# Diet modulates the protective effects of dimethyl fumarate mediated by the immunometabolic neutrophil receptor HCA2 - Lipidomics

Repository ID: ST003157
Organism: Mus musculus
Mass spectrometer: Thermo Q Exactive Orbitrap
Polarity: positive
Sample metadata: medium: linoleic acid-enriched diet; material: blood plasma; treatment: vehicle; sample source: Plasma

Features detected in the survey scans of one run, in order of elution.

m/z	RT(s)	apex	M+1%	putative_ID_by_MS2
958.879	1299	3.3e7	66	TG 58:3, C61H112O6 [M+NH4]+
1372.188	1299	3.2e7	105
810.790	1299	2.0e7	60
565.555	1299	1.5e7	-
537.524	1299	1.4e7	37
906.848	1302	1.0e8	63
1304.211	1302	3.8e7	60
911.803	1302	1.4e7	58
880.833	1305	4.3e7	62	TG 52:0, C55H106O6 [M+NH4]+
1331.229	1308	5.3e7	91
680.633	1308	2.6e7	46
1319.236	1311	1.7e9	98
1326.277	1311	6.2e8	97
1969.833	1311	3.0e8	151
1976.886	1311	1.7e8	142
1302.208	1311	7.1e7	104
1309.253	1311	2.9e7	90
1974.785	1311	2.7e7	138
1346.249	1311	2.4e7	39
1981.821	1311	2.1e7	-
2622.437	1311	1.5e7	-
369.351	1313	1.3e9	30	C27H45+
668.634	1313	5.5e8	50	CE 18:1, C45H78O2 [M+NH4]+
1019.952	1313	1.5e8	81
1324.187	1313	7.1e7	97
673.589	1313	6.0e7	50
1950.870	1313	4.1e7	153
565.555	1313	1.7e7	35
1293.220	1316	6.6e8	97
1943.817	1316	1.6e8	150
1917.802	1316	1.5e8	141
1300.262	1316	8.9e7	90
642.618	1316	5.0e7	51
1276.193	1316	4.8e7	100
1948.763	1316	2.5e7	148
1925.859	1316	2.4e7	70
838.822	1316	1.3e7	68
1267.205	1319	1.8e8	95
1891.786	1319	5.6e7	145
1298.174	1319	5.4e7	103
1250.177	1319	3.3e7	92
1922.750	1319	2.9e7	146
934.879	1319	1.9e7	63
1272.160	1322	2.6e7	95
1896.736	1322	1.7e7	144
1307.232	1322	1.4e7	83
593.588	1331	1.8e7	43
892.871	1331	1.5e7	67
1323.270	1339	5.5e7	95
1328.223	1339	2.5e7	94
1975.885	1339	1.7e7	142
1980.835	1339	1.4e7	134
